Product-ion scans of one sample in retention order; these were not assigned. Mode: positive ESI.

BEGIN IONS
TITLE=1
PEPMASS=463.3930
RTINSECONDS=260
127.0315 10
209.0803 9
236.2062 11
237.0114 10
240.2054 12
245.0848 11
262.0817 9
292.8771 9
310.1819 14
322.8354 11
445.3801 28
446.3813 15
461.4087 16
463.3887 100
END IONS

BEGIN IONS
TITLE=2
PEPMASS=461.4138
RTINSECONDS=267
140.1029 5
158.9638 8
208.1061 7
224.2023 6
230.9174 6
267.1190 5
282.2472 7
286.9980 8
332.3919 8
393.4141 5
418.0852 7
443.4056 6
444.4081 7
461.4093 100
END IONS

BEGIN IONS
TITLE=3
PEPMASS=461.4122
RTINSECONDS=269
110.0687 17
154.0074 18
167.1179 18
178.9570 17
188.9212 21
201.0980 18
205.9015 18
224.1662 16
261.0908 19
267.9591 22
275.1114 18
276.0959 18
429.7014 18
461.4074 100
END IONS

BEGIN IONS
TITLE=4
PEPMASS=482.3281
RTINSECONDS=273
109.0686 11
135.0030 8
150.0639 9
163.0369 10
173.0848 8
234.0489 11
269.9498 12
292.1149 11
348.0208 11
349.1689 10
350.1700 12
437.2711 13
464.2164 9
482.3276 100
END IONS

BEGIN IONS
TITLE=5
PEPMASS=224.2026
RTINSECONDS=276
107.0474 13
111.9852 10
149.0222 10
160.9825 10
161.9764 11
167.1537 13
180.9510 10
182.1658 13
200.0014 10
208.1088 10
210.1875 16
212.1882 10
215.1945 19
224.1999 100
END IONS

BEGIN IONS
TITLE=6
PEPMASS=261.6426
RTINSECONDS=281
107.0867 100
133.1022 48
136.0620 49
159.1222 50
164.0909 50
169.0790 63
188.1071 49
215.1383 52
220.0319 59
235.1283 55
243.7226 59
244.1298 57
248.9231 51
249.1492 47
END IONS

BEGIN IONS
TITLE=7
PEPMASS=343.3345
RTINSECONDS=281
107.0925 16
110.1084 12
123.0831 13
124.9982 16
184.2075 24
196.2063 21
218.9734 16
222.1388 14
247.0896 15
252.2703 100
253.2742 54
269.2924 21
270.3001 14
290.1221 14
END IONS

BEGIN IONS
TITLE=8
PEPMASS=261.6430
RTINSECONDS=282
101.0593 73
107.0804 85
119.0843 78
138.9322 79
164.9432 100
189.0797 87
218.0905 66
223.1006 78
235.1829 82
237.1157 96
239.1703 72
240.7518 80
243.0733 68
246.1048 90
END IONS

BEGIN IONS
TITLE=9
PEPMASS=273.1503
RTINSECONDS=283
107.0846 100
113.9850 42
197.1104 55
201.1119 32
207.0767 34
213.1317 75
220.1084 31
222.1348 41
226.1223 42
231.1463 34
232.9298 29
235.1288 58
253.1398 72
271.1884 31
END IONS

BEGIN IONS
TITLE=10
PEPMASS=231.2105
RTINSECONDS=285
97.9901 10
118.9130 11
132.1146 10
162.9483 12
164.1114 14
180.1520 14
187.0333 11
196.0476 11
208.9802 11
210.2076 11
217.2094 12
222.2043 13
224.1963 22
231.2100 100
END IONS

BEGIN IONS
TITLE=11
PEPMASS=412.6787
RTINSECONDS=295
127.0313 100
128.0368 21
135.0100 13
139.0282 15
337.1463 13
372.6753 14
373.6591 52
374.1592 29
374.6720 18
375.1536 15
382.1591 13
382.6573 13
390.1684 18
403.6707 15
END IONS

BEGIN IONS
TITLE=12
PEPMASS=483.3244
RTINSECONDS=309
162.1328 34
220.9444 19
242.8775 18
262.9263 18
309.1801 20
317.9762 18
319.1483 20
353.0991 18
371.4580 19
371.8529 21
396.2053 18
423.1661 18
465.3032 22
483.3177 100
END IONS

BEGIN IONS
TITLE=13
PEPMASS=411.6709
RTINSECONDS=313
127.0318 18
139.0304 16
154.0473 7
170.0939 9
184.0296 7
345.1308 8
351.1491 8
352.1474 7
359.1526 9
381.6581 100
382.1592 80
382.6556 24
395.6651 14
411.6689 22
END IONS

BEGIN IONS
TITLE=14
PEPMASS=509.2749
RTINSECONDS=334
175.0303 17
255.0163 15
259.0716 16
260.0913 18
265.1644 25
280.9413 15
286.1556 16
348.2063 16
359.0478 15
394.1405 14
402.8047 13
409.1846 15
447.8631 16
509.2702 100
END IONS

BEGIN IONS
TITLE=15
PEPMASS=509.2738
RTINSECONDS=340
129.0557 14
133.0862 16
158.1095 13
168.9160 13
183.0186 12
184.0758 14
215.0595 16
220.9332 17
274.9102 17
308.8871 12
317.2145 12
373.8868 14
437.1885 12
509.2696 100
END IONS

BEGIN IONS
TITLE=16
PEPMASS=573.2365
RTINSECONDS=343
139.1107 83
186.9950 88
228.9411 88
270.9929 86
290.0950 90
324.8128 81
337.9997 88
349.2289 84
435.9660 91
445.2565 83
467.1933 90
544.9739 100
570.3125 83
571.3586 100
END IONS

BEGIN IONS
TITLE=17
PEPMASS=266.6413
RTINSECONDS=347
97.9919 62
125.0003 100
136.9329 89
158.0394 68
160.9221 56
162.9500 73
167.0433 60
180.9593 63
181.0316 58
184.0810 58
197.0098 61
213.1607 58
228.9851 63
241.1041 60
END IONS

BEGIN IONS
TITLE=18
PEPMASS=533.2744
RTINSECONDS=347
107.9699 17
149.0613 14
149.0977 14
153.0038 18
184.0722 41
212.2145 18
218.0612 17
258.1118 14
260.0916 22
262.9204 15
285.2477 17
475.2826 14
477.1608 19
533.2723 100
END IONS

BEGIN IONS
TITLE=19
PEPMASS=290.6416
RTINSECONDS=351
91.0641 23
104.1080 34
112.9929 73
125.0009 35
136.9287 27
180.9568 66
181.0264 49
184.0720 100
198.9647 23
208.0060 32
210.9693 58
227.9426 27
228.9756 45
240.1002 55
END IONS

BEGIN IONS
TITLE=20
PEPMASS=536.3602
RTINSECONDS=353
104.1029 48
105.1108 54
184.0732 52
260.0794 47
262.9178 55
335.2654 39
368.9628 50
395.8704 44
399.2512 42
436.1870 39
477.2533 42
518.1262 37
529.1514 37
536.3550 100
END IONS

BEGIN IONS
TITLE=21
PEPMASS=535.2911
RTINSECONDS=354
104.1082 21
116.1082 11
184.0806 11
217.0542 12
228.9919 14
249.1676 14
260.1299 14
301.1705 16
318.0724 16
331.1847 24
357.9363 12
421.2610 13
533.3157 17
535.2834 100
END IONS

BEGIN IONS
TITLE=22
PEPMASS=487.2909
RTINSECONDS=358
104.1030 10
111.0795 11
135.0055 14
156.0095 10
189.9814 10
242.2056 11
300.9120 12
345.2090 10
379.9450 10
390.8411 14
401.2054 9
403.6646 12
405.2215 12
487.2887 100
END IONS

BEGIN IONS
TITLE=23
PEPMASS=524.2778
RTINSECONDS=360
104.1050 21
109.0042 18
120.9666 55
150.0688 17
164.0059 33
168.0776 100
184.0739 50
194.0570 16
195.0050 23
293.1498 17
361.2706 72
383.2560 22
481.2285 48
522.3661 25
END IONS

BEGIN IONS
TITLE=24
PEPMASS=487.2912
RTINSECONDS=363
104.1055 14
108.0216 4
161.0104 4
176.9896 6
182.0585 9
185.0462 4
196.1113 4
213.0531 5
288.0442 4
312.8729 6
314.2719 8
431.2558 12
453.2283 6
487.2867 100
END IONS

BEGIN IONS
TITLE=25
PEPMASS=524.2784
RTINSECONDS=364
104.1067 23
168.0792 45
184.0754 24
185.0757 8
195.0005 10
361.2707 12
383.2607 9
401.2631 13
463.2225 26
464.2277 8
479.1905 10
481.2320 100
482.2375 27
510.3306 8
END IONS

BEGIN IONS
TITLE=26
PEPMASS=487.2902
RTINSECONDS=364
95.0848 16
98.9873 13
104.1057 19
125.1382 15
151.1490 12
182.0584 13
203.0042 13
226.9546 12
259.0813 12
313.2727 100
314.2753 33
431.2525 29
432.2643 12
487.2845 60
END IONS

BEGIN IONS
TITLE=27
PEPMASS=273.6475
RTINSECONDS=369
104.1076 73
112.9913 63
122.0168 25
124.9982 37
130.9982 46
136.9345 36
162.9474 29
181.0343 23
184.0757 100
192.9596 48
198.9675 44
210.9655 44
231.1155 31
236.9812 30
END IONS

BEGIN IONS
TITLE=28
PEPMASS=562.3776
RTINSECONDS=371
104.1072 47
132.1030 36
267.1676 7
288.9228 9
293.1681 8
295.1074 12
445.1758 8
468.2124 7
499.1725 8
501.2881 18
502.2821 11
507.2502 10
523.2175 7
562.3744 100
END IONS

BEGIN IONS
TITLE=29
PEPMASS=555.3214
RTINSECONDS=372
177.0321 15
184.0731 50
194.9871 13
233.0909 35
234.0902 17
249.1114 11
289.1534 100
290.1515 24
307.1721 33
334.9150 13
359.1351 13
368.8855 14
398.8806 11
493.2888 14
END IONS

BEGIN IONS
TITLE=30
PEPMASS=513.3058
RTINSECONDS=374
104.1064 5
139.0221 4
158.9980 4
184.0751 26
185.0409 5
213.0507 5
289.1503 6
290.6922 4
293.1880 4
328.2908 5
369.1498 4
418.1349 4
457.2676 8
513.3037 100
END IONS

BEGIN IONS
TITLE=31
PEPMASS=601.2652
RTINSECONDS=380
168.0790 17
184.0620 20
244.0551 18
272.0403 18
309.1949 17
325.2111 18
332.9476 20
344.0969 19
423.2233 19
445.2716 21
510.2549 18
528.7750 20
553.1982 21
601.2597 100
END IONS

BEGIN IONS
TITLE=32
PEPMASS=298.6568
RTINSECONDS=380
93.0672 24
104.1080 81
121.0646 23
121.1018 36
131.0005 37
180.9610 23
184.0740 100
192.9575 37
198.9686 28
232.1289 25
254.9986 29
261.1519 25
286.1359 24
296.0521 38
END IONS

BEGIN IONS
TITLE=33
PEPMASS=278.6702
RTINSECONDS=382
104.1079 92
112.9916 72
118.9198 31
136.9320 57
184.0730 100
192.9561 73
198.9719 27
207.9968 45
222.0197 29
228.9790 50
236.9804 66
240.0318 29
254.9961 28
270.1703 27
END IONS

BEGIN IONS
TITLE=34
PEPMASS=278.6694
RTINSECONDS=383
104.1068 95
112.9911 57
154.9412 42
158.0387 41
162.9436 42
166.0632 56
177.9650 33
180.9578 44
184.0728 100
192.9584 64
198.9672 50
210.9681 90
236.9845 65
240.0291 37
END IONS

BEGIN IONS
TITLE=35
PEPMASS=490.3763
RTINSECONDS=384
104.1061 47
132.1013 20
151.1457 12
168.0786 13
184.0741 16
195.0062 18
327.2917 20
401.2368 41
429.2264 15
429.2683 26
445.2637 13
447.2471 41
482.3560 16
490.3755 100
END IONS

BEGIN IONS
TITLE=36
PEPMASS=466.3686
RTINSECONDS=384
146.1187 11
150.0686 37
155.0055 15
168.0782 100
169.0848 9
170.0816 10
327.2913 54
328.2939 11
332.8126 10
392.3092 10
433.1937 10
448.3529 18
449.3551 13
466.3650 59
END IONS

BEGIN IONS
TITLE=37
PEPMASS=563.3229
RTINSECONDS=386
104.1060 77
146.9789 54
220.9367 50
256.9045 59
262.9267 55
289.1565 51
356.9394 85
358.1473 53
400.0537 64
417.2189 62
507.2371 100
519.2214 65
545.4333 54
561.3929 62
END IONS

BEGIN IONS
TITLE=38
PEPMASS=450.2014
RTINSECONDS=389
129.9935 13
154.9875 12
167.0410 13
177.1012 14
184.0784 11
225.1181 12
252.0763 11
254.9121 13
298.9409 12
307.2282 13
396.1790 11
432.1797 16
432.1867 11
450.2007 100
END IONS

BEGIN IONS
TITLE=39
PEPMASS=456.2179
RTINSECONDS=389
121.1041 9
126.9438 10
133.0955 8
134.9987 7
148.0016 9
149.1320 10
155.0095 7
194.9401 9
222.9436 7
300.9365 8
399.2182 9
413.2780 9
453.2080 7
456.2182 100
END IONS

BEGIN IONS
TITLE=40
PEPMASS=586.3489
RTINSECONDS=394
95.0863 9
104.1074 40
155.0836 8
162.1134 8
220.9331 7
260.0788 7
370.6803 8
437.2434 11
459.2848 100
460.2852 40
482.7722 9
499.2041 7
518.3586 85
519.3636 16
END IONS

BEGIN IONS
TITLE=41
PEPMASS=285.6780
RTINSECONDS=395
104.1065 41
112.9913 34
118.9203 34
149.0129 31
162.9467 48
180.9599 51
184.0744 100
192.9571 41
198.9675 47
210.9709 58
228.9812 27
240.0330 33
254.9986 35
256.1400 26
END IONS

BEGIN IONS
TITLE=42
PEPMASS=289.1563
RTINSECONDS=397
104.1074 100
118.9184 23
119.9328 19
124.9990 18
139.0321 26
151.0016 19
162.9511 61
166.0651 19
180.9557 41
184.0768 36
198.9663 25
199.9706 27
210.9718 37
258.0383 21
END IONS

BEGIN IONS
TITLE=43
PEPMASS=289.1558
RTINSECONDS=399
104.1069 80
112.9890 100
118.9196 38
124.9992 29
136.9314 31
141.0300 25
162.9483 42
180.9553 25
181.9709 28
184.0749 81
192.9550 24
204.9540 23
222.9933 31
228.9772 71
END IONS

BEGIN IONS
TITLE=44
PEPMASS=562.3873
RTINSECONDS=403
104.1078 48
105.1086 13
158.9641 23
189.1239 14
256.9146 14
262.9178 14
291.9659 16
331.1709 14
393.2333 13
395.1694 16
404.4931 16
413.2050 14
503.3065 100
504.3149 70
END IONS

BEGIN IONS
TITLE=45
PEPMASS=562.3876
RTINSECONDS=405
104.1076 36
107.9657 13
144.0859 13
151.1484 11
171.1007 12
184.0780 13
242.0413 13
252.0536 13
288.9301 24
435.2470 12
469.2685 14
503.3062 100
504.3092 28
523.2745 15
END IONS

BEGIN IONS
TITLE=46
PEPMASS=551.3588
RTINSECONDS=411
135.1142 7
147.9845 7
184.0737 100
187.0821 7
217.1102 7
235.1405 7
242.9992 7
265.2167 7
332.9404 7
345.2497 8
359.1880 8
447.2282 8
466.2775 9
551.3581 51
END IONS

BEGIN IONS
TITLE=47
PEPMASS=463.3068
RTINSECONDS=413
137.1321 6
142.0592 6
171.0776 7
207.1315 5
256.9114 5
277.2051 6
283.6873 8
284.0998 7
286.1799 6
337.1663 6
340.8416 5
377.1944 6
378.1746 7
463.3046 100
END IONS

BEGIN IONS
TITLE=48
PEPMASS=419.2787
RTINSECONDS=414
98.0254 9
128.1077 10
135.0979 7
137.1435 8
145.1030 11
146.9862 7
176.0403 8
223.1125 9
232.1287 11
250.0167 11
280.8914 8
333.1671 14
417.2474 7
419.2744 100
END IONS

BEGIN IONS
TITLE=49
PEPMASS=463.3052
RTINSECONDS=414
104.1110 10
123.0455 14
156.0802 7
158.0193 9
162.9176 8
199.0935 7
256.9109 10
294.3208 11
337.1621 11
337.2059 11
339.1602 8
368.9732 8
395.1964 7
463.3031 100
END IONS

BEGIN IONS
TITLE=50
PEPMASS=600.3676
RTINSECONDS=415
104.1062 39
126.0862 7
181.0128 7
295.1980 7
313.1194 7
451.2586 9
473.1999 8
473.2991 100
474.1181 7
474.3035 25
495.2925 8
532.3736 79
533.3829 15
557.2418 7
END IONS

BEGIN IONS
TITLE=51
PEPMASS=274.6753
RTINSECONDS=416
104.1056 100
112.9929 68
118.9236 25
125.0007 26
136.9359 33
154.9397 17
180.9558 26
184.0737 77
192.9592 33
210.9660 34
222.0208 21
226.0172 20
228.9770 23
254.9910 19
END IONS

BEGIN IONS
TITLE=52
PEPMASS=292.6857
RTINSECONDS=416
104.1055 60
112.9917 68
120.9330 27
136.9313 26
180.9576 33
184.0729 100
192.9579 58
210.9652 37
222.0190 26
236.9830 21
273.0008 23
275.1695 39
284.1855 39
292.6832 25
END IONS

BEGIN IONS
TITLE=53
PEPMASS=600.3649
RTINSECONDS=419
104.1070 58
105.1125 8
194.9395 9
226.9545 9
240.9245 9
262.9225 23
451.2537 23
451.3274 10
473.3017 100
474.3047 30
503.3141 9
532.3730 60
533.3749 28
534.3732 12
END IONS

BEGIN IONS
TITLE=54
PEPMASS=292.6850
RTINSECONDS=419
104.1074 63
115.9623 40
125.0001 43
136.9290 40
137.0035 41
154.9471 37
158.0386 41
162.9489 42
184.0740 72
185.0794 55
209.9675 39
226.0153 100
246.9875 39
275.1703 90
END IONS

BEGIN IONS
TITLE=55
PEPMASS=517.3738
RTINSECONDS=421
104.1099 11
142.9319 10
227.0535 8
236.1545 13
331.0578 8
341.1714 7
421.1996 7
429.2741 10
439.3047 9
459.2867 9
477.1994 8
514.3622 9
515.3330 8
517.3697 100
END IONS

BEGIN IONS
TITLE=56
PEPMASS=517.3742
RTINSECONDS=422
104.1050 100
158.9615 51
165.0917 44
177.1671 60
236.1516 48
249.1648 62
262.9238 47
272.1256 57
281.1018 51
283.1744 60
354.8898 56
457.3128 52
459.2876 52
514.2953 57
END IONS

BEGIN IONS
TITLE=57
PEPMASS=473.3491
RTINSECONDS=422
111.1131 8
114.0907 7
135.0032 7
184.0593 6
200.9541 8
244.0893 7
270.9745 8
273.2397 7
285.8666 7
361.2805 7
367.3239 7
369.1876 8
459.1881 8
473.3453 100
END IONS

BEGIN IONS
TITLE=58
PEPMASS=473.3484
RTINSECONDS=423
123.0788 9
169.0247 8
173.1008 12
188.1180 10
224.9418 9
249.0613 9
269.1105 11
288.2574 9
357.8504 9
413.2736 9
414.3100 8
425.2004 9
471.8464 10
473.3471 100
END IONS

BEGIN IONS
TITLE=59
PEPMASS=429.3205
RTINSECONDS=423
90.9748 5
95.0824 4
158.9655 11
184.0702 6
189.0855 6
193.0081 5
211.0913 4
227.0960 4
311.2979 6
327.2025 4
359.2522 5
412.3638 6
420.2575 5
429.3192 100
END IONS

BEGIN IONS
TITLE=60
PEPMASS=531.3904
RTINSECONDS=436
104.1073 37
116.1127 15
147.1094 13
216.1349 14
262.9281 14
291.1535 12
298.1531 13
409.3222 13
463.1200 15
471.3190 15
473.2947 47
474.3183 27
489.2915 22
531.3870 100
END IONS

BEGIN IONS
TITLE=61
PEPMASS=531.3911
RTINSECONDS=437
104.1073 22
105.1148 14
194.9262 14
195.0096 15
202.0675 12
278.9076 11
320.9225 12
473.3004 36
474.3040 11
486.1897 11
489.3024 17
497.3197 10
529.3158 10
531.3849 100
END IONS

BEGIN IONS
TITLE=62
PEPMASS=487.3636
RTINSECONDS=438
116.0509 8
158.9671 9
198.9905 9
264.0975 10
271.1165 9
275.2082 8
315.1526 8
325.1980 10
325.2267 10
347.0876 10
367.1962 15
386.2098 9
457.2260 8
487.3627 100
END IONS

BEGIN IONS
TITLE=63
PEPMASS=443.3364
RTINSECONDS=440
151.0826 6
164.9845 9
183.1023 6
187.1477 8
235.0980 6
261.8700 7
287.1471 8
311.3336 7
356.0497 8
357.8582 7
367.1604 7
427.3127 6
441.1804 9
443.3325 100
END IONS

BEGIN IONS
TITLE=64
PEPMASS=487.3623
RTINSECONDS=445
156.0319 8
221.1077 7
224.9417 9
238.0639 7
301.1537 6
326.8605 9
332.8169 11
357.3046 6
386.2670 6
387.2711 9
422.7948 8
429.3056 11
471.3406 9
487.3593 100
END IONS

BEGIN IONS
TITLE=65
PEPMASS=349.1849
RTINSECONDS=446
135.0032 15
158.1996 7
160.9272 15
223.1157 7
236.8985 14
250.1774 13
255.0549 13
293.1707 5
333.1328 10
346.9120 13
349.1868 100
END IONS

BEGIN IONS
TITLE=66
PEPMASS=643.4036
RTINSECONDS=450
194.0878 8
200.9542 7
220.9243 6
288.9234 6
341.1799 100
342.1853 23
343.1771 20
347.1915 11
359.1886 12
372.9177 6
505.2370 7
560.4039 7
574.3643 6
575.3901 6
END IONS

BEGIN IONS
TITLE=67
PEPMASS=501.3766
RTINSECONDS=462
192.0032 13
218.9148 12
226.9534 24
262.9210 11
288.9204 14
294.0783 15
299.1892 11
341.1468 10
406.8503 11
446.2698 13
481.2090 10
481.3444 11
484.2435 14
501.3738 100
END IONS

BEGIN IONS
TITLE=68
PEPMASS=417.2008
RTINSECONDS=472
175.1465 11
184.0755 11
189.0936 9
198.0000 8
252.0791 8
325.0818 11
349.2110 100
350.2127 29
373.2559 11
374.1330 8
374.1869 10
383.2416 9
414.3264 10
415.3026 10
END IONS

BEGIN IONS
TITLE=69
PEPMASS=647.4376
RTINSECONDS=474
111.9813 12
123.0391 13
283.1212 10
307.1620 14
343.1939 100
343.2672 12
344.1967 32
347.2127 11
349.2098 11
350.2085 11
361.2108 39
384.2238 14
494.3152 11
510.2735 10
END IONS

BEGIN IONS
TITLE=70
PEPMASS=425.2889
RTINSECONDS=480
97.0661 12
126.8897 10
136.1129 11
157.0276 10
188.1559 12
202.8400 12
220.9341 15
282.1769 13
301.1384 13
357.2401 12
367.2281 10
393.2447 10
415.9271 10
425.2869 100
END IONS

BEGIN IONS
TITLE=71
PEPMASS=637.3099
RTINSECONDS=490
148.1224 8
192.0414 8
226.9483 15
227.9495 8
296.0228 8
337.0231 13
393.0890 12
444.8532 8
525.1783 34
581.2430 100
582.2459 18
583.2517 8
633.3897 9
637.3057 56
END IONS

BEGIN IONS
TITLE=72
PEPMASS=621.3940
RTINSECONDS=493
125.9389 19
132.1053 23
179.1168 18
233.1092 22
336.8663 20
350.8894 21
353.9118 20
423.2571 17
477.3087 18
563.3422 29
564.3655 24
619.3442 18
619.4405 20
621.3912 100
END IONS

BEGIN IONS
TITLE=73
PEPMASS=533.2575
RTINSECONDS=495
173.1345 5
226.1458 5
226.9505 8
238.9578 6
262.9152 12
309.1313 7
473.2952 8
474.2043 6
505.2564 11
515.2454 82
516.2498 20
517.2499 16
524.7409 5
533.2508 100
END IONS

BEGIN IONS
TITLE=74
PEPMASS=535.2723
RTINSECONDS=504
158.9628 9
202.1181 9
226.9562 11
265.2425 10
327.2346 11
329.2368 17
446.3488 9
448.2639 20
473.2910 12
507.2750 18
508.2672 10
515.2363 20
533.2537 11
535.2706 100
END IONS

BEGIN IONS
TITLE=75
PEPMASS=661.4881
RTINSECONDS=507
143.0773 14
157.1001 15
211.1056 19
213.1287 19
226.1296 18
261.1679 15
290.2270 15
301.1410 14
336.9403 15
342.2019 16
355.2384 14
395.2164 21
640.2298 14
661.4836 100
END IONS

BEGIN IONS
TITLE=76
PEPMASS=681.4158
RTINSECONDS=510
109.0647 16
226.9491 16
346.9419 16
418.2487 15
436.2613 21
496.2814 19
518.3158 23
527.3051 16
531.8873 22
612.4402 20
616.4311 18
619.2755 21
661.8464 18
681.4116 100
END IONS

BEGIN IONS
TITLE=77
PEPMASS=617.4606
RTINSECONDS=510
129.0671 13
155.1408 15
226.9676 16
273.0820 16
278.1568 19
280.8986 13
411.3663 16
493.2889 20
513.4340 16
555.3805 33
558.3801 15
584.3857 16
615.4235 14
617.4606 100
END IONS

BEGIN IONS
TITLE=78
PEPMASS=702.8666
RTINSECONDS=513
90.9731 16
158.9705 19
226.9508 100
229.1585 15
294.9391 15
339.9462 12
358.9136 19
362.9367 27
430.9158 13
433.2412 17
498.9238 13
641.8340 13
667.4966 12
699.8559 16
END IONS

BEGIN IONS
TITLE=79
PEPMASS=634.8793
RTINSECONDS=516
125.0005 21
158.9648 36
167.9785 16
176.9767 17
184.0734 49
226.9542 100
237.1039 14
242.9311 15
314.9150 18
475.3157 15
532.2409 18
574.3504 16
591.3004 19
632.5093 17
END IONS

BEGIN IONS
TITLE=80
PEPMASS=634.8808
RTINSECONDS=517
107.0867 9
184.0733 18
186.0681 8
200.9626 9
226.9526 100
268.1873 9
269.0288 9
324.8917 9
335.1846 9
376.9445 9
385.2330 11
484.2471 8
517.2784 11
576.3098 9
END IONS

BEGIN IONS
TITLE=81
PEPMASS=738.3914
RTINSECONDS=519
158.9610 11
168.0785 9
174.9511 10
226.9476 22
265.9781 9
310.9391 15
378.2900 9
436.8752 9
505.2667 11
534.8867 9
548.2499 16
673.4449 12
732.4653 9
738.3887 100
END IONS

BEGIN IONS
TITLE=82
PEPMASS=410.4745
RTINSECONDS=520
106.9978 9
139.1150 7
173.1343 8
186.2224 12
187.2231 7
214.2570 5
215.0618 7
242.2823 7
243.2777 6
281.2245 8
343.1294 10
354.2592 6
408.3230 8
410.4703 100
END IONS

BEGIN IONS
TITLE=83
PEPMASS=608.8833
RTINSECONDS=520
158.9619 10
174.1623 10
200.9517 100
202.9587 9
226.9472 13
227.9597 7
247.1264 9
249.1924 7
268.9457 9
270.9836 8
301.0492 9
336.9293 11
337.9182 8
525.3012 8
END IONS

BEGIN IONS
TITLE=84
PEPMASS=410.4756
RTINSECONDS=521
140.9662 11
144.0022 8
158.1993 9
214.2455 10
235.1216 12
241.0667 8
242.2794 10
242.9180 8
253.1034 10
260.0173 8
275.1175 5
304.3040 6
408.2831 7
410.4711 100
END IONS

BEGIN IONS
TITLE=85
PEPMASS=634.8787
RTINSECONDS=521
184.0733 30
200.9531 12
226.9513 100
249.1612 12
334.9472 12
360.2743 12
362.9254 28
385.1054 14
449.4268 16
450.4146 16
451.3866 12
504.3416 16
549.3113 12
632.4574 12
END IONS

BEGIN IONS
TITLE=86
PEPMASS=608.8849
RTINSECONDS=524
200.9533 100
226.9497 18
233.1884 13
264.9219 14
268.9506 13
309.1880 11
336.9167 21
336.9371 23
341.2493 12
351.2961 12
404.9052 14
441.2343 12
580.3274 11
606.4167 19
END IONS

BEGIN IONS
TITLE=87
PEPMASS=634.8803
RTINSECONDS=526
104.1064 18
158.9631 18
184.0732 30
226.9520 100
282.8967 20
294.9445 28
362.9254 59
430.9107 37
498.8962 29
521.3331 26
598.4020 23
598.9036 18
599.4112 20
632.4551 60
END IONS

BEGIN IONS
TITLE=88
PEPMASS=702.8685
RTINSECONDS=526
158.9612 23
200.9505 19
226.9503 100
227.9583 21
242.9336 21
336.2014 15
343.1557 15
362.9218 75
363.9251 13
407.1662 19
424.9082 17
430.9125 13
540.8692 13
635.4542 14
END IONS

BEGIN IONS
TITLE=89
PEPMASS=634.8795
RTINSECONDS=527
158.9618 27
184.0693 32
200.9495 9
226.9526 100
229.9566 7
292.8909 9
367.1784 8
518.8676 9
575.3034 7
598.4195 9
598.4584 10
598.8892 17
599.4067 10
632.4727 7
END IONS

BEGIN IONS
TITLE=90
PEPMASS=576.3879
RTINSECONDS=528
226.9529 12
233.1022 17
262.9290 15
303.1587 13
362.9225 15
378.9160 13
419.3788 13
444.3646 12
458.8578 13
517.3168 12
566.8789 13
569.3170 17
573.4248 15
576.3870 100
END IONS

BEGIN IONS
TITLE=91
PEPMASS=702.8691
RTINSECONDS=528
226.9506 100
227.9594 17
294.9346 16
301.2007 18
336.9197 17
339.1847 19
362.9232 51
385.0069 19
404.9273 19
430.9042 42
636.3105 21
663.3953 33
664.4055 17
699.4720 21
END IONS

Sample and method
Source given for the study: Scleractinia
MS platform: maXis
Preparation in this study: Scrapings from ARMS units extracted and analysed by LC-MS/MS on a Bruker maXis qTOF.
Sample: material: ARMS unit scrapings; setting: coral reef with pH gradient, Papua New Guinea; method: maXis qTOF LC-MS
Title: Papua New Guinea pH gradient ARMS
MassIVE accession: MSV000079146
